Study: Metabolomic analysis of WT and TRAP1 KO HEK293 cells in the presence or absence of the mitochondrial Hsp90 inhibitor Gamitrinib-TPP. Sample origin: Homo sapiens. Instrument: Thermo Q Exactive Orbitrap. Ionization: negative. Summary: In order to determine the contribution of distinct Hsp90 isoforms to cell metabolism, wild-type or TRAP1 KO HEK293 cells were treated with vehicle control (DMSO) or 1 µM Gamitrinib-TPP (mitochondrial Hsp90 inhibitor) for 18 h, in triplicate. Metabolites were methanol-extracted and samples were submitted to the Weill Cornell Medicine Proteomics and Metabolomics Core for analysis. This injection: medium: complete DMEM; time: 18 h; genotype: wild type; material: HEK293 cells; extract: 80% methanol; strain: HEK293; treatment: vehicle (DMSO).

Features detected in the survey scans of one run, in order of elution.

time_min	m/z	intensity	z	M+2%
10.37	236.065	3.4e5	-	-
10.37	282.057	3.2e5	1	-
10.37	216.028	1.6e5	-	-
10.37	221.067	1.3e5	-	-
10.37	156.005	1.2e5	-	-
10.37	212.021	8.9e4	-	-
10.37	423.097	7.0e4	-	-
10.37	142.026	5.7e4	-	-
10.37	305.023	5.5e4	-	-
10.37	309.132	5.3e4	-	-
10.37	326.091	5.1e4	-	-
10.37	258.047	4.5e4	-	-
10.37	304.039	4.3e4	-	-
10.37	363.076	3.9e4	-	-
10.37	103.004	3.0e4	-	-
10.39	249.053	1.8e5	-	-
10.39	364.061	9.3e4	-	-
10.39	147.030	6.7e4	-	-
10.39	176.044	6.4e4	-	-
10.39	222.036	6.2e4	-	-
10.39	141.011	5.9e4	-	-
10.39	318.068	4.7e4	-	-
10.39	202.072	3.7e4	-	-
10.39	164.035	3.6e4	-	-
10.41	211.001	4.3e5	-	-
10.41	182.032	1.6e5	-	-
10.41	285.064	1.4e5	-	-
10.41	331.056	6.7e4	-	-
10.41	277.059	5.9e4	-	-
10.41	261.064	5.4e4	-	-
10.41	127.076	3.8e4	-	-
10.41	168.030	3.7e4	-	-
10.41	220.887	3.5e4	-	-
10.41	233.979	3.3e4	-	-
10.41	178.973	2.9e4	-	-
10.41	93.009	2.8e4	-	-
10.43	190.016	3.3e5	-	-
10.43	265.048	2.7e5	-	-
10.43	136.991	2.0e5	-	-
10.43	156.999	1.8e5	-	-
10.43	170.997	1.5e5	-	-
10.43	328.027	1.3e5	-	-
10.43	140.986	1.3e5	-	-
10.43	174.955	1.1e5	-	-
10.43	293.016	7.8e4	-	-
10.43	347.051	7.8e4	-	-
10.43	272.019	6.5e4	-	-
10.43	327.047	5.4e4	-	-
10.43	166.014	5.3e4	-	-
10.43	89.027	5.0e4	-	-
10.43	137.987	5.0e4	-	-
10.43	291.028	3.7e4	-	-
10.43	128.933	3.4e4	-	-
10.43	88.988	3.3e4	-	-
10.45	255.009	3.3e5	-	-
10.45	301.059	2.7e5	-	-
10.45	281.978	2.3e5	-	-
10.45	173.957	1.7e5	-	-
10.45	288.014	9.3e4	-	-
10.45	157.006	8.0e4	-	-
10.45	239.014	6.8e4	-	-
10.45	369.994	5.9e4	-	-
10.47	94.981	3.7e5	-	-
10.47	235.954	2.4e5	-	-
10.47	375.950	2.3e5	-	-
10.47	299.969	1.0e5	-	-
10.47	165.971	8.5e4	-	-
10.47	208.985	7.2e4	-	-
10.47	402.006	6.2e4	-	-
10.47	221.985	5.1e4	-	-
10.47	164.000	4.9e4	-	-
10.47	236.992	4.0e4	-	-
10.47	120.032	3.5e4	-	-
10.47	169.062	3.2e4	-	-
10.47	174.993	3.1e4	-	-
10.47	152.047	2.9e4	-	-
10.47	167.968	2.8e4	-	-
10.49	83.025	4.6e5	-	-
10.49	292.036	3.6e5	-	-
10.49	156.001	2.6e5	-	-
10.49	194.906	2.4e5	-	-
10.49	279.077	2.4e5	-	-
10.49	298.972	1.1e5	-	-
10.49	268.902	7.0e4	-	-
10.49	312.968	5.0e4	-	-
10.49	98.044	3.8e4	-	-
10.49	284.268	3.5e4	-	-
10.49	243.966	3.1e4	-	-
10.49	151.051	3.1e4	-	-
10.51	215.022	1.4e5	-	-
10.51	215.024	1.3e5	-	-
10.51	475.959	1.0e5	-	-
10.51	401.130	6.7e4	-	-
10.51	233.103	6.0e4	-	-
10.51	445.107	4.6e4	-	-
10.51	195.906	4.1e4	-	-
10.51	217.019	3.9e4	-	-
10.51	131.986	3.0e4	-	-
10.53	499.051	2.0e5	-	-
10.53	110.976	1.8e5	-	-
